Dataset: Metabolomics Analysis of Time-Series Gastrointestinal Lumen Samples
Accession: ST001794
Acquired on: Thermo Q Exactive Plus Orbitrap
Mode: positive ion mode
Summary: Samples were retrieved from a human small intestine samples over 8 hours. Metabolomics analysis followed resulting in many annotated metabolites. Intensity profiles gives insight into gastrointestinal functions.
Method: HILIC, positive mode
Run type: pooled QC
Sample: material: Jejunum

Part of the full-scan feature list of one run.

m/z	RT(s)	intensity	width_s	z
208.0972	351	2.6e5	4	-
74.0714	351	2.5e5	2	-
220.1198	352	2.0e6	3	1
144.9825	352	1.5e6	3	-
478.2941	352	9.2e5	2	1
126.0665	352	8.9e5	2	-
468.2504	352	6.6e5	2	1
242.1143	352	4.8e5	3	-
260.1614	352	5.0e5	2	-
628.3146	352	4.0e5	2	1
488.2767	352	3.5e5	2	-
100.0508	352	3.1e5	3	-
454.2939	353	1.7e6	2	1
498.2899	353	4.0e5	2	1
480.2794	353	2.7e5	3	1
127.1233	353	2.7e5	3	-
110.0604	353	2.6e6	4	-
70.0653	353	4.7e5	3	-
84.0810	354	7.1e5	4	-
112.0871	354	4.9e5	3	-
561.3572	354	3.4e5	3	1
500.2866	354	1.4e6	2	1
554.3926	354	1.3e6	3	1
560.3458	354	5.1e5	3	-
60.0641	354	5.0e5	24	-
313.1554	354	5.0e5	3	1
180.1024	354	4.4e5	3	-
612.4456	354	3.9e5	3	1
591.3687	354	3.0e5	3	1
576.3746	354	2.7e5	3	-
137.1418	354	2.5e5	3	-
144.9825	355	1.6e6	2	-
505.2419	355	7.6e5	2	1
101.0793	355	6.1e5	19	-
402.3084	355	1.4e6	3	1
166.0728	355	6.9e5	3	-
366.2373	355	5.4e5	3	1
177.0550	355	4.2e5	20	-
388.2926	355	3.8e5	3	1
389.3131	355	3.5e5	3	1
74.0966	356	2.5e6	2	-
144.9825	356	1.6e6	4	-
84.0810	356	5.7e5	12	-
277.1191	357	4.4e5	3	1
171.1495	357	3.7e5	43	-
88.1123	358	8.2e5	14	-
430.2963	358	6.1e5	6	1
111.0919	358	5.9e5	22	-
528.3768	358	2.9e5	2	-
214.1092	358	2.9e5	5	-
204.0659	358	2.5e5	2	-
189.1603	358	2.4e5	3	-
74.0966	359	2.6e6	5	-
112.0508	359	1.5e6	2	1
352.1669	359	4.6e5	2	1
214.0361	359	3.8e5	6	-
703.3850	359	3.7e5	4	-
357.3008	359	3.5e5	2	-
508.3131	359	2.7e5	2	-
699.4373	359	2.5e5	2	-
472.3150	360	5.3e5	2	-
488.2996	360	4.5e5	3	1
140.1556	360	3.0e5	3	-
448.3069	360	7.3e5	4	1
511.3756	360	6.5e5	3	1
483.3442	360	4.3e5	3	1
134.1179	360	3.3e5	3	-
118.0655	361	2.7e6	4	-
77.0387	361	1.9e6	10	-
514.2847	361	1.4e6	3	1
531.3111	361	1.1e6	3	1
111.0919	361	6.1e5	4	-
500.3458	361	4.7e5	2	1
346.2234	361	2.6e5	3	-
198.1809	361	2.5e5	5	-
701.3735	361	2.4e6	3	1
441.3082	361	1.7e6	2	1
144.9825	361	1.5e6	13	-
724.4498	361	1.4e6	2	1
263.2377	361	8.9e5	2	1
337.2745	361	6.1e5	2	-
717.3472	361	4.8e5	3	1
499.3611	361	3.5e5	3	-
440.2325	361	2.4e5	2	-
74.0602	362	4.3e5	2	-
214.1449	363	5.3e5	2	-
214.0710	363	3.4e5	6	-
199.1082	363	2.8e5	3	-
694.4024	363	8.7e5	2	1
699.3579	363	6.2e5	2	1
353.2697	363	4.5e5	2	-
252.0345	363	2.5e5	4	-
304.1876	364	5.8e5	2	-
147.0768	364	4.9e5	2	-
362.2407	364	2.8e5	2	-
430.2962	365	1.6e6	3	1
528.2640	365	1.2e6	3	1
140.0709	365	8.1e5	3	1
196.0975	365	7.9e5	6	-
264.1462	365	5.4e5	3	-
323.1721	365	5.1e5	3	1
309.1566	365	4.8e5	4	1
287.1010	365	4.0e5	3	-
545.2904	365	3.4e5	2	1
452.2777	365	2.5e5	3	-
316.1301	365	2.4e5	2	-
370.1506	365	1.8e6	2	1
310.1769	365	1.7e6	3	1
392.1326	365	5.0e5	3	-
696.4180	366	1.9e6	2	1
701.3736	366	1.2e6	2	1
355.2851	366	5.8e5	2	-
208.0972	366	4.8e5	5	1
724.4497	366	4.1e5	2	1
263.2377	366	2.6e5	2	-
259.1482	366	6.2e5	35	-
168.1024	366	3.7e5	4	-
588.3622	366	3.1e5	2	-
480.2792	366	2.9e5	2	-
135.1019	366	7.0e5	9	-
95.0493	366	5.9e5	4	-
415.2924	366	4.3e5	2	-
492.1876	366	3.2e5	4	-
520.2193	366	2.4e5	3	-
142.0041	366	2.4e5	4	-
60.0447	367	8.5e5	6	-
182.0679	367	3.0e5	2	-
235.1196	367	9.7e5	3	1
111.0919	367	7.8e5	5	-
484.2919	367	4.5e5	2	1
455.1895	367	3.8e5	2	-
694.4027	367	2.4e5	2	-
228.0983	368	7.9e5	2	-
286.1517	368	4.5e5	2	-
511.3756	368	4.3e5	3	-
467.3211	368	3.9e5	3	-
282.1457	368	2.7e5	3	-
84.0810	368	3.8e5	9	-
61.0400	368	3.3e5	22	-
257.1867	369	3.6e5	3	1
547.3428	369	1.3e6	2	1
111.0919	369	8.1e5	3	-
161.0925	369	7.4e5	3	-
530.3161	369	7.1e5	2	1
512.3054	369	4.8e5	2	-
414.1765	369	4.5e5	14	-
254.1031	369	3.6e5	2	-
494.2948	369	2.9e5	2	-
144.0659	369	2.4e5	3	-
533.3271	370	1.4e6	2	1
88.1123	370	7.3e5	3	-
516.3003	370	7.0e5	2	1
113.1076	370	5.2e5	18	-
275.0923	370	4.3e5	2	-
314.0927	370	4.0e5	4	-
498.2898	370	3.6e5	2	1
376.2355	370	5.5e5	3	1
340.1638	370	4.8e5	3	-
423.2039	370	2.9e5	2	-
273.1454	370	2.5e5	3	-
214.1023	371	1.0e6	14	-
118.0865	371	9.1e5	17	-
214.1494	371	5.5e5	3	1
334.2135	371	3.1e5	3	-
625.1781	371	2.8e5	2	-
214.1093	371	2.8e5	9	-
86.0965	371	2.6e5	2	-
102.1280	372	1.1e6	2	-
214.1434	372	2.5e5	4	-
77.0387	372	1.9e6	8	-
88.1123	372	7.0e5	4	-
139.1233	372	6.6e5	23	-
106.0865	372	6.2e5	3	-
369.1189	372	4.7e5	23	-
244.0976	372	2.8e5	3	-
309.1817	372	2.8e5	4	-
303.2399	373	1.3e6	4	1
414.3014	373	1.1e6	3	1
265.1778	373	1.0e6	14	-
111.0919	373	9.9e5	3	-
267.1686	373	6.3e5	4	1
214.1059	373	5.5e5	27	-
289.2243	373	5.4e5	4	1
489.3658	373	5.3e5	2	1
86.0966	373	4.8e5	3	-
420.1874	373	4.3e5	2	-
482.3122	373	3.0e5	3	-
512.2685	373	2.5e5	3	-
378.2394	373	2.4e5	2	-
342.2396	373	1.0e6	3	1
113.1076	373	6.1e5	5	-
235.1294	373	3.8e5	3	-
115.1233	373	3.2e5	32	-
611.3454	373	2.6e5	3	1
160.0972	374	1.5e6	3	-
118.0865	374	1.0e6	4	-
102.1279	374	9.7e5	3	-
135.1019	374	7.1e5	5	-
435.2612	374	3.6e5	2	-
488.2995	375	1.7e6	3	1
730.4647	375	1.4e6	2	1
654.3511	375	7.9e5	2	-
504.2731	375	7.1e5	2	-
780.4310	375	6.9e5	2	1
513.3810	375	6.3e5	2	-
224.1286	375	6.2e5	4	-
120.0810	375	3.1e5	3	-
257.1865	375	2.8e5	2	-
140.0709	375	2.3e6	3	1
131.0858	376	8.0e5	3	-
121.0845	376	5.3e5	3	-
79.0544	376	4.2e5	2	-
156.0938	376	3.6e5	2	-
107.8227	376	3.1e5	3	-
133.1014	376	3.1e5	4	-
120.8335	377	1.9e6	4	-
116.8277	377	1.7e6	4	-
112.0744	377	1.7e6	3	-
129.0701	377	1.3e6	4	-
107.5718	377	1.3e6	4	-
142.0781	377	1.2e6	3	-
116.8304	377	1.1e6	4	-
107.5741	377	7.6e5	3	-
165.0703	377	7.3e5	3	-
159.1172	377	6.5e5	2	-
153.0703	377	6.3e5	2	-
179.0859	377	6.0e5	3	-
319.2429	377	5.9e5	3	-
463.5498	377	5.5e5	4	-
469.1079	377	5.4e5	2	-
167.0860	377	5.3e5	2	-
171.1173	377	5.3e5	4	-
112.3253	377	5.3e5	2	-
181.1016	377	4.5e5	3	-
103.0693	377	4.1e5	3	-
152.0624	377	3.3e5	3	-
199.1486	377	2.7e5	4	-
93.0701	377	2.5e5	4	-
103.0712	377	2.3e5	3	-
337.2534	377	2.4e6	3	1
128.0623	377	2.1e6	4	1
105.0701	377	1.7e6	4	-
209.1329	377	1.6e6	3	-
157.1015	377	1.6e6	3	-
141.0702	377	1.5e6	3	-
115.0545	377	1.3e6	3	-
143.0859	377	1.2e6	3	-
155.0859	377	1.2e6	4	-
112.0768	377	1.1e6	3	-
119.0858	377	1.1e6	4	-
120.8363	377	1.1e6	4	-
183.1173	377	9.5e5	3	-
169.1015	377	9.0e5	3	-
117.0701	377	8.0e5	3	-
145.1015	377	7.7e5	3	-
227.1435	377	6.9e5	2	-
112.3275	377	2.8e5	4	-
121.0870	377	2.7e5	4	-
129.0727	377	2.7e5	2	-
536.3262	377	2.0e6	3	-
133.3291	377	1.6e6	3	-
133.3323	377	1.1e6	3	-
133.5800	377	5.0e5	2	-
133.5829	377	3.9e5	2	-
214.1007	378	9.1e5	8	-
126.0222	378	2.4e5	3	-
561.3581	378	1.1e6	3	1
304.1827	378	3.0e5	2	-
747.3839	379	4.3e5	3	-
229.1188	379	8.6e5	4	-
95.0494	379	6.9e5	37	-
288.1239	379	2.4e5	2	-
214.0343	380	6.6e5	5	-
338.3427	380	3.2e5	16	-
141.0936	380	1.8e6	2	-
330.2396	380	6.2e5	6	1
415.2925	380	3.4e5	4	-
228.1967	380	2.7e5	34	-
265.1554	380	2.6e5	5	-
160.0972	380	2.5e5	5	-
464.3021	380	2.5e5	2	-
105.0450	380	2.4e5	5	-
83.0605	381	1.6e6	5	-
531.3109	381	5.1e5	4	1
84.0810	381	2.9e5	3	-
122.0967	381	2.0e6	10	1
488.2995	381	1.4e6	8	1
504.2733	381	5.3e5	5	1
483.2543	381	3.6e5	2	-
617.3673	381	2.4e5	4	-
744.4811	381	1.8e6	3	1
214.1476	381	7.3e5	24	-
141.0871	382	1.9e6	3	1
111.0919	382	1.2e6	6	-
60.0447	382	9.3e5	20	-
139.0840	382	6.8e5	3	-
214.0304	382	5.9e5	10	-
137.0715	382	5.7e5	4	-
605.4004	382	4.5e5	3	-
97.0842	382	3.7e5	3	-
783.4917	382	3.6e5	2	1
342.2398	382	3.1e5	10	-
96.0763	382	3.0e5	3	-
118.0865	382	1.4e6	8	-
318.1821	382	1.2e6	3	1
135.1019	382	7.8e5	14	-
265.1778	382	7.4e5	18	1
214.1019	383	1.0e6	10	-
214.1448	383	5.6e5	5	-
151.0969	383	2.8e5	34	-
210.1132	383	2.5e5	4	-
449.3378	383	8.7e5	3	1
214.0745	383	5.3e5	15	-
433.2457	383	4.9e5	6	1
60.0641	383	4.2e5	12	-
173.1402	383	3.2e5	2	-
412.2107	383	2.8e5	3	-
77.0388	384	1.8e6	6	-
427.2926	384	9.2e5	4	1
481.3282	384	8.7e5	2	1
530.2797	384	8.1e5	3	1
113.1075	384	7.8e5	6	-
423.7484	384	7.5e5	2	2
450.3227	384	5.0e5	3	1
454.2937	384	3.7e5	3	-
116.0822	384	3.5e5	2	-
61.0400	384	2.9e5	26	-
509.3599	384	1.1e6	3	-
446.2911	384	4.5e5	3	1
500.2878	384	2.7e5	4	-
83.0606	385	1.6e6	15	-
263.1033	385	4.7e5	4	-
308.1613	385	2.4e5	4	-
137.0462	386	1.8e6	4	1
77.0387	386	1.7e6	4	-
269.0887	386	8.9e5	3	1
314.1468	386	3.1e5	2	-
165.1027	386	2.7e5	3	-
144.9825	386	1.2e6	14	-
781.2709	386	6.2e5	2	1
519.3111	386	4.7e5	2	-
60.0560	386	4.2e5	3	-
758.2799	386	2.6e5	3	-
198.1773	386	2.5e5	6	-
521.0940	387	2.5e5	3	1
263.1432	388	1.4e6	3	1
597.2889	388	2.0e6	2	1
464.2841	388	8.9e5	2	1
88.1123	388	6.4e5	26	-
482.2950	388	5.3e5	2	-
431.3852	388	3.9e5	29	-
414.1768	388	3.7e5	11	1
214.1509	388	3.6e5	6	-
196.1663	388	3.0e5	5	-
441.2243	388	2.8e5	2	-
500.3049	388	2.6e5	2	-
516.3005	388	2.5e5	3	-
382.2013	388	2.4e5	12	-
118.0865	388	1.4e6	2	-
207.1387	388	8.4e5	2	1
146.9807	388	6.0e5	32	-
564.3032	388	5.5e5	2	1
369.1189	388	3.1e5	21	1
387.2025	388	3.0e5	2	-
214.0358	389	4.5e5	9	-
541.2270	389	3.2e5	2	1
350.2084	389	3.2e5	5	-
754.4517	389	2.2e6	3	1
377.7298	389	2.5e5	2	-
218.1392	390	1.6e6	3	1
222.1131	390	3.5e5	3	-
77.0388	391	1.7e6	4	-
113.1076	391	1.0e6	7	-
214.1441	391	3.6e5	5	-
574.2145	391	2.6e5	2	-
358.1439	392	8.6e5	3	1
313.0862	392	6.4e5	3	1
195.1232	392	2.9e5	35	-
489.1855	392	2.6e5	3	-
232.0972	392	2.5e5	3	-
328.2240	392	1.0e6	4	1
464.1927	392	4.1e5	3	-
407.2399	392	3.7e5	5	1
212.0926	393	8.5e5	3	1
135.1019	393	7.8e5	6	-
101.0793	393	5.0e5	3	-
548.2975	393	4.0e5	2	-
80.0497	393	2.7e5	4	-
336.1384	393	8.9e5	2	1
765.3361	393	2.4e5	3	1
77.0388	394	1.8e6	2	-
182.0818	394	5.8e5	6	-
113.1076	394	1.2e6	3	-
261.0912	394	1.1e6	4	1
343.2641	394	3.2e5	2	1
524.3000	394	3.0e5	2	1
306.1490	395	4.6e5	4	-
304.1665	395	2.2e6	3	1
101.0795	395	4.4e5	1	-
439.2927	395	3.9e5	8	-
